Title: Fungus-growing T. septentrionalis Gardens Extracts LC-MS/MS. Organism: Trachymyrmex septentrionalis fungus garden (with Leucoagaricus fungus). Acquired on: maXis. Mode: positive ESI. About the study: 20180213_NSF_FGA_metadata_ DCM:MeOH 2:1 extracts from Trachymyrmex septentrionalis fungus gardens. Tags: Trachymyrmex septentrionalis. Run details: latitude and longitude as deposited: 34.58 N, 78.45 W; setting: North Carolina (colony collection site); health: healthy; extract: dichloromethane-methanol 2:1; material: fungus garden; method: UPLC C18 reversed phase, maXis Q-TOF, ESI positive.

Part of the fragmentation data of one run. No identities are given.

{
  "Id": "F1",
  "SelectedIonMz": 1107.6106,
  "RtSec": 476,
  "peak_list": [[132.0650,0.05],[150.0993,0.06],[177.0660,0.06],[178.0957,0.07],[185.0490,0.06],[187.1056,0.10],[230.1134,0.05],[231.1381,0.06],[275.1912,0.08],[277.9285,0.06],[424.0979,0.06],[453.2230,0.08],[504.9655,0.06],[659.3204,0.11],[660.3140,0.05],[677.6039,0.05],[681.5941,0.05],[682.6467,0.09],[683.6238,0.07],[705.5841,0.05],[873.5439,0.05],[935.5270,0.14],[936.5295,0.07],[950.5645,0.06],[1098.6251,0.06],[1103.5759,0.06],[1104.6279,0.07],[1107.6171,1.00]]
}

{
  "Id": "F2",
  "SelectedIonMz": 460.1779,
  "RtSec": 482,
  "peak_list": [[103.0572,0.06],[105.0697,0.14],[151.0692,0.03],[167.0856,0.05],[169.9957,0.03],[195.0748,0.04],[207.0983,0.04],[209.0909,0.04],[209.1331,0.23],[210.1317,0.06],[215.1463,0.04],[216.1753,0.03],[222.1060,0.12],[223.1049,0.03],[237.1277,1.00],[238.1319,0.19],[279.1749,0.06],[293.1889,0.17],[294.1943,0.04],[300.0461,0.04],[356.0516,0.04],[356.1192,0.25],[357.1004,0.04],[357.1359,0.05],[358.1162,0.03],[404.1089,0.05],[458.4780,0.03],[460.1841,0.07]]
}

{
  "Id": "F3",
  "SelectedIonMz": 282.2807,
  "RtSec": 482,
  "peak_list": [[102.0900,1.00],[105.0729,0.57],[110.1004,0.69],[112.1077,0.32],[128.1094,0.48],[136.1079,0.33],[156.1399,0.30],[169.9996,0.44],[174.0543,0.54],[200.1716,0.62],[201.0426,0.38],[201.1928,0.66],[224.1302,0.54],[225.1664,0.41],[227.2409,0.58],[238.2505,0.34],[240.1046,0.43],[240.2854,0.57],[241.2623,0.66]]
}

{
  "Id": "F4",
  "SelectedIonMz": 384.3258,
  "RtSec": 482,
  "peak_list": [[105.0674,0.07],[109.1059,0.08],[151.0734,0.14],[151.1456,0.09],[161.0938,0.09],[161.1373,0.13],[167.9910,0.08],[172.1716,0.10],[175.1412,0.07],[177.0573,0.07],[178.1720,0.08],[184.1690,0.09],[197.1373,0.08],[208.1615,0.08],[213.1574,0.11],[242.2475,0.14],[257.2144,0.08],[260.0141,0.08],[269.0983,0.07],[302.2393,0.11],[303.2408,0.08],[309.2712,0.11],[323.2708,0.11],[324.3352,0.07],[326.3284,0.11],[327.0457,0.06],[382.3131,0.16],[384.3307,1.00]]
}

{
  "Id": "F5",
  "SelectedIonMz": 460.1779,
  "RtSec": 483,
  "peak_list": [[101.0678,0.17],[103.0541,0.12],[105.0736,0.20],[137.1287,0.12],[141.0663,0.10],[167.9957,0.18],[191.1349,0.14],[209.1091,0.21],[209.1336,0.32],[210.1292,0.10],[211.1386,0.12],[222.0969,0.22],[223.1007,0.09],[236.1156,0.09],[237.1274,1.00],[238.1339,0.39],[250.1275,0.15],[292.2963,0.10],[293.2014,0.34],[294.1625,0.11],[299.0782,0.10],[311.1967,0.10],[356.1300,0.28],[357.1068,0.22],[361.3318,0.10],[384.2179,0.15],[403.3285,0.11],[420.2731,0.15]]
}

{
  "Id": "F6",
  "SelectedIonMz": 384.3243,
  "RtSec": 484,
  "peak_list": [[100.1160,0.11],[123.1178,0.12],[139.1092,0.09],[142.0792,0.08],[145.0466,0.19],[145.0983,0.10],[149.0974,0.12],[149.1246,0.10],[151.1557,0.13],[161.1361,0.11],[165.1284,0.16],[167.9897,0.09],[187.1601,0.08],[201.1624,0.13],[202.1661,0.11],[210.1867,0.08],[217.1680,0.10],[252.1127,0.17],[257.2293,0.09],[270.2326,0.11],[279.1731,0.09],[287.2413,0.10],[302.2624,0.09],[338.3459,0.08],[355.0790,0.08],[367.3380,0.11],[382.4325,0.08],[384.3228,1.00]]
}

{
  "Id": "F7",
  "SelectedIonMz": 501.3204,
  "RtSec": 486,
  "peak_list": [[105.0727,0.02],[116.0562,0.01],[139.1006,0.02],[149.0592,0.02],[163.0943,0.01],[163.1130,0.01],[171.0856,0.01],[177.1190,0.01],[177.1662,0.01],[191.1416,0.01],[219.0978,0.01],[224.2567,0.01],[237.1248,0.01],[247.2118,0.01],[251.0519,0.11],[251.1097,0.01],[279.1123,0.02],[280.1479,0.02],[321.1958,0.01],[354.3214,0.01],[360.2224,0.01],[361.2977,0.01],[368.1472,0.01],[377.1703,0.01],[377.1890,0.02],[499.3676,0.03],[499.5064,0.01],[501.3222,1.00]]
}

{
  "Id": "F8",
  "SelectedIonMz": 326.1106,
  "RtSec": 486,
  "peak_list": [[114.0909,0.01],[124.0244,0.04],[163.1463,0.02],[165.9811,0.40],[166.9153,0.01],[166.9878,0.29],[167.9850,0.02],[168.9820,0.06],[169.0043,0.02],[174.0000,0.01],[175.8875,0.01],[199.9672,1.00],[200.0605,0.01],[200.9744,0.08],[201.9652,0.12],[202.9807,0.01],[240.2397,0.01],[242.2497,0.34],[243.2187,0.01],[243.2520,0.06],[256.2627,0.04],[268.2615,0.01],[296.3358,0.01],[308.1712,0.01],[309.3391,0.01],[310.3604,0.01],[324.3295,0.05]]
}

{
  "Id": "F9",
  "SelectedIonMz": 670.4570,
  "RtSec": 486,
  "peak_list": [[115.0859,0.23],[117.0917,0.18],[125.0724,0.16],[231.1801,0.22],[256.1346,0.41],[265.2596,0.16],[266.2218,0.18],[311.1537,0.16],[341.2657,0.16],[351.2784,0.26],[362.3417,0.57],[367.3076,0.22],[371.3394,0.19],[385.3171,1.00],[397.3482,0.18],[403.3280,0.32],[404.3346,0.20],[405.2376,0.19],[413.3295,0.16],[422.2778,0.26],[505.3745,0.16],[622.0522,0.36],[650.5411,0.20],[651.5861,0.21],[656.3605,0.17],[667.5692,0.88],[668.5728,0.22],[668.6254,0.31]]
}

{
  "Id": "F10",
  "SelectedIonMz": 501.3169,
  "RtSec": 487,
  "peak_list": [[99.0290,0.03],[107.0536,0.03],[119.0882,0.02],[127.0440,0.02],[132.0209,0.02],[141.0880,0.02],[144.1031,0.02],[149.0630,0.02],[155.1293,0.03],[163.1115,0.03],[167.0789,0.02],[205.0787,0.02],[230.1227,0.02],[249.1075,0.02],[251.0496,0.20],[252.0490,0.02],[252.1337,0.02],[279.1240,0.06],[289.1974,0.02],[311.2796,0.02],[362.3362,0.02],[371.1401,0.02],[377.1823,0.03],[377.2545,0.03],[378.1909,0.03],[402.2339,0.02],[457.2763,0.02],[501.3221,1.00]]
}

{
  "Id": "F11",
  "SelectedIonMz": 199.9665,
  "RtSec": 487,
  "peak_list": [[98.9475,0.06],[108.0091,0.20],[123.0205,0.07],[132.9939,0.06],[165.9779,0.58],[166.9858,1.00],[167.9900,0.16],[168.9810,0.03],[177.9504,0.06]]
}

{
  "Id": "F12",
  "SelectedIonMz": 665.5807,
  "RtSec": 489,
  "peak_list": [[97.0778,0.19],[115.0878,0.85],[116.0736,0.31],[129.1061,0.15],[133.0948,0.18],[141.0674,0.23],[159.0772,0.22],[211.2048,0.18],[237.2242,0.36],[254.2522,0.19],[349.2800,0.27],[350.2782,0.17],[351.3028,0.78],[352.2840,0.39],[353.2929,0.17],[369.3096,1.00],[370.3129,0.25],[371.3253,0.19],[383.3229,0.25],[384.3277,0.25],[385.3071,0.29],[401.3337,0.15],[403.3232,0.15],[523.4713,0.69],[524.4748,0.37],[622.0245,0.40],[649.5464,0.16],[665.5771,0.71]]
}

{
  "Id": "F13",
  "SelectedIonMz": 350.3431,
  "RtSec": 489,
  "peak_list": [[95.1004,0.10],[100.0777,0.19],[100.1159,0.15],[107.0900,0.12],[109.1015,0.14],[114.0900,0.10],[125.0930,0.16],[125.1375,0.11],[135.1199,0.18],[137.1293,0.12],[137.9878,0.10],[138.0456,0.08],[139.1078,0.12],[149.1311,0.09],[150.1356,0.08],[167.9968,0.14],[168.0103,0.11],[177.0423,0.08],[177.1633,0.08],[196.1805,0.12],[233.2411,0.20],[235.1469,0.09],[251.2369,0.09],[252.2414,0.11],[268.2597,0.15],[268.2812,0.14],[280.2718,0.09],[350.3455,1.00]]
}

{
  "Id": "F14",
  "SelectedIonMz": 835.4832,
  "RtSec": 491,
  "peak_list": [[95.0485,0.01],[111.0476,0.01],[123.1166,0.01],[127.1584,0.01],[177.1180,0.01],[223.0963,0.01],[393.1817,0.01],[484.3380,0.01],[578.7510,0.01],[607.2950,0.01],[663.3307,0.03],[664.3511,0.01],[777.5111,0.01],[780.4472,0.01],[832.5240,0.01],[833.6606,0.01],[833.6931,0.01],[833.9408,0.01],[835.4854,1.00]]
}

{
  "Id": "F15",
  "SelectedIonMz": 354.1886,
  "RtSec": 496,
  "peak_list": [[104.0654,0.05],[105.0739,0.02],[106.0732,0.02],[117.0756,0.09],[118.0801,0.12],[119.0898,0.02],[129.0607,0.02],[131.0892,0.06],[132.0935,0.04],[147.0866,0.02],[150.0714,0.06],[151.0150,0.02],[151.0371,0.02],[152.0105,0.02],[161.0798,0.02],[164.0933,0.03],[170.0017,0.02],[200.0524,0.02],[228.0518,0.44],[229.0460,0.06],[230.0466,0.04],[241.1109,0.03],[268.0554,0.03],[268.0834,0.06],[269.0922,0.08],[284.1162,0.02],[310.3115,0.03],[354.1913,1.00]]
}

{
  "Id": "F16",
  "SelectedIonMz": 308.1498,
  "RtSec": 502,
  "peak_list": [[103.0504,0.04],[135.0045,0.02],[135.0208,0.06],[167.9324,0.02],[167.9909,1.00],[168.9903,0.19],[169.9845,0.08],[207.0115,0.03],[228.2353,0.02],[252.8699,0.02],[293.1416,0.02],[306.1673,0.02],[308.1527,0.12]]
}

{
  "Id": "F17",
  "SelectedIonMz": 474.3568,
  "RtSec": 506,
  "peak_list": [[105.0753,0.04],[109.0697,0.06],[110.0724,0.03],[118.0563,0.04],[137.0541,0.06],[137.0909,0.02],[146.1075,0.03],[149.1317,0.04],[155.0656,0.03],[161.1415,0.03],[164.1068,0.03],[202.0623,0.03],[210.1041,0.03],[211.1661,0.02],[215.0731,0.03],[250.1028,0.04],[362.2368,0.34],[363.2265,0.09],[363.2567,0.04],[364.2471,0.03],[364.3615,0.03],[396.2590,0.03],[415.3478,0.02],[441.3769,0.03],[471.3551,0.03],[472.1535,0.03],[472.3513,0.04],[474.3520,1.00]]
}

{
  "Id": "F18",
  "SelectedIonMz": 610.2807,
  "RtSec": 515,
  "peak_list": [[147.1174,0.03],[189.1295,0.08],[191.1421,0.04],[217.1581,0.12],[218.1253,0.05],[235.1287,0.06],[248.2192,0.03],[258.1402,0.04],[259.1502,0.07],[276.1542,0.04],[277.1644,0.04],[281.1512,0.10],[295.2066,1.00],[296.2106,0.14],[316.0796,0.04],[322.1766,0.03],[323.1721,0.03],[337.2077,0.04],[356.1211,0.09],[357.1153,0.03],[431.2586,0.03],[435.3025,0.06],[437.3027,0.03],[554.2188,0.03],[555.2233,0.06],[607.4417,0.10],[608.4417,0.03],[610.2758,0.13]]
}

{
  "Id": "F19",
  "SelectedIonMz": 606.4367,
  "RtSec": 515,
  "peak_list": [[148.1137,0.11],[149.0997,0.28],[173.1291,0.13],[190.1234,0.17],[217.1267,0.36],[235.1346,0.35],[235.2730,0.12],[258.1492,0.78],[259.1442,0.29],[276.1606,1.00],[277.1649,0.43],[289.0764,0.11],[294.1577,0.15],[295.2054,0.66],[304.1621,0.16],[322.1736,0.58],[323.1608,0.15],[336.1818,0.71],[356.1290,0.11],[364.1742,0.40],[382.1820,0.13],[434.2942,0.55],[435.2922,0.17],[448.3053,0.13],[475.3703,0.10],[604.4005,0.13],[604.4826,0.12],[606.4335,0.34]]
}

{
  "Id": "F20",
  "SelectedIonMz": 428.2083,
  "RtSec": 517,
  "peak_list": [[111.0872,0.03],[121.0663,0.06],[121.1054,0.03],[123.0897,0.03],[135.0781,0.04],[135.1175,0.06],[149.1020,0.23],[150.0972,0.04],[163.1162,0.14],[166.9812,0.03],[167.9977,0.34],[191.1496,0.73],[192.1525,0.14],[205.1580,0.04],[205.1740,0.04],[208.0296,0.03],[260.0276,0.43],[261.0375,0.14],[262.0173,0.04],[315.9995,0.08],[316.0925,0.64],[317.0951,0.17],[318.0772,0.04],[318.1079,0.05],[372.1573,0.41],[373.1537,0.16],[374.1575,0.03],[428.2141,1.00]]
}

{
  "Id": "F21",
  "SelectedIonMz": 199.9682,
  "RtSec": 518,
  "peak_list": [[96.9482,0.23],[108.0035,0.19],[120.0850,0.14],[130.0372,0.13],[132.9586,0.10],[139.9514,0.09],[147.1227,0.13],[158.0820,0.09],[164.9685,0.16],[165.9774,0.73],[166.0031,0.09],[166.9924,1.00],[167.9921,0.10],[168.9534,0.05],[198.0907,0.16]]
}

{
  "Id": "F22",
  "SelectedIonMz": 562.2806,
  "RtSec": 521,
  "peak_list": [[100.1147,0.03],[102.0375,0.02],[135.0806,0.02],[149.1411,0.02],[175.1145,0.02],[189.1307,0.08],[190.1315,0.02],[191.1445,0.07],[231.1700,0.03],[233.1543,0.08],[247.2063,1.00],[248.2117,0.25],[249.2115,0.03],[251.0475,0.13],[283.1669,0.03],[316.0840,0.03],[339.2281,0.03],[340.2400,0.03],[356.1167,0.13],[357.1161,0.04],[377.1880,0.06],[381.2796,0.03],[395.2946,0.08],[396.3051,0.03],[503.3226,0.08],[506.2216,0.06],[560.3728,0.03],[562.2802,0.21]]
}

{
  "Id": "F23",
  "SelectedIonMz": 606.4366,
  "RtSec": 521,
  "peak_list": [[173.0918,0.02],[177.1604,0.02],[181.0883,0.02],[189.1261,0.02],[190.0803,0.02],[192.0672,0.03],[207.0661,0.02],[217.1243,0.07],[227.1013,0.02],[230.1624,0.02],[235.1357,0.05],[258.1496,0.05],[262.1424,0.06],[276.1588,0.41],[277.1655,0.06],[280.1581,0.03],[304.1515,0.25],[305.1592,0.10],[322.1628,1.00],[323.1662,0.22],[388.2839,0.06],[416.2728,0.05],[417.2825,0.03],[434.2887,0.26],[435.2913,0.07],[546.4128,0.11],[547.4321,0.03],[606.4331,0.12]]
}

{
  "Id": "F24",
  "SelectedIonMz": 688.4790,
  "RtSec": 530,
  "peak_list": [[115.0852,0.04],[116.0910,0.02],[216.1399,0.03],[234.1440,0.03],[244.1301,0.06],[251.0766,0.02],[262.1426,0.04],[280.1667,0.03],[290.1323,0.07],[305.1667,0.02],[306.1325,0.02],[308.1463,0.17],[309.1570,0.04],[516.3231,0.09],[549.4882,0.06],[574.3325,0.02],[576.3469,0.08],[577.3555,0.03],[626.4252,0.03],[628.4452,0.21],[629.4463,0.09],[630.4616,0.05],[632.4387,0.03],[652.4995,0.02],[685.5682,0.02],[686.3851,0.02],[686.4578,0.12],[688.4742,1.00]]
}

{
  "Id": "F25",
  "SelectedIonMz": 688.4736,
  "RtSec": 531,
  "peak_list": [[115.0888,0.05],[189.0922,0.02],[216.1394,0.02],[217.1303,0.03],[251.0924,0.03],[262.1371,0.03],[280.1553,0.03],[290.1412,0.06],[306.1322,0.04],[307.1206,0.02],[308.1458,0.07],[309.1472,0.02],[318.2218,0.02],[394.2993,0.02],[404.2095,0.02],[411.3282,0.04],[464.2125,0.02],[516.3174,0.06],[517.3206,0.02],[549.4812,0.07],[572.3852,0.02],[574.3178,0.02],[576.3530,0.11],[626.4443,0.03],[628.4634,0.14],[629.4639,0.06],[686.4501,0.16],[688.4666,1.00]]
}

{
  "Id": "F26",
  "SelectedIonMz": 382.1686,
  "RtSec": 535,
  "peak_list": [[130.0405,0.01],[155.8420,0.01],[165.9809,0.26],[166.9870,0.16],[167.9760,0.05],[168.9738,0.02],[199.9656,1.00],[200.0320,0.01],[200.9663,0.12],[201.9643,0.12],[202.9789,0.01],[242.2289,0.01],[284.2904,0.09],[285.2892,0.01],[300.2364,0.01],[340.3005,0.03],[340.3467,0.05],[341.3524,0.01],[342.3593,0.01],[380.3595,0.01],[380.4069,0.02],[380.4706,0.02]]
}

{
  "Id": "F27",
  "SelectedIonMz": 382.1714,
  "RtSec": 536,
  "peak_list": [[165.9807,0.25],[166.9886,0.23],[167.0335,0.01],[167.9887,0.02],[168.9904,0.01],[199.9670,1.00],[200.2060,0.01],[200.9699,0.10],[201.9625,0.13],[202.9685,0.02],[284.2953,0.05],[340.3554,0.02],[380.3903,0.01]]
}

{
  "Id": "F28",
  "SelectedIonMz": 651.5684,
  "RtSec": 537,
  "peak_list": [[95.0999,0.23],[115.0822,1.00],[115.1106,0.41],[116.0460,0.21],[116.0926,0.25],[121.1156,0.31],[122.1267,0.19],[133.1269,0.26],[141.0896,0.17],[159.0774,0.24],[333.2999,0.28],[351.1970,0.34],[351.3080,0.68],[352.2037,0.19],[352.3037,0.68],[352.3381,0.18],[369.2403,0.19],[369.2854,0.21],[369.3188,0.44],[370.2953,0.28],[370.3272,0.25],[371.3214,0.21],[378.3331,0.19],[379.3539,0.19],[387.2086,0.20],[387.3130,0.57],[480.3908,0.19],[651.5757,0.60]]
}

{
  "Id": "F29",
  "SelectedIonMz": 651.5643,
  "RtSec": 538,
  "peak_list": [[114.0402,0.08],[115.0873,1.00],[116.0779,0.27],[134.1156,0.07],[139.1352,0.07],[141.0833,0.07],[144.1015,0.09],[159.0732,0.07],[175.0898,0.07],[184.1880,0.07],[225.1252,0.10],[265.2767,0.07],[333.3003,0.14],[338.2745,0.07],[351.2961,0.25],[351.3255,0.31],[352.2764,0.32],[352.3268,0.27],[353.2873,0.07],[369.3064,0.18],[370.3065,0.20],[377.3015,0.08],[378.2731,0.07],[387.3468,0.14],[395.3263,0.08],[397.3617,0.08],[633.6260,0.07],[651.5734,0.21]]
}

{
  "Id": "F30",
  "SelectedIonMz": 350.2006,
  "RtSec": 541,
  "peak_list": [[100.0847,0.10],[142.1297,0.07],[145.8764,0.03],[146.1592,0.06],[167.9997,1.00],[168.0410,0.08],[169.0031,0.10],[169.9919,0.13],[170.1443,0.06],[298.2919,0.05],[350.1977,0.13]]
}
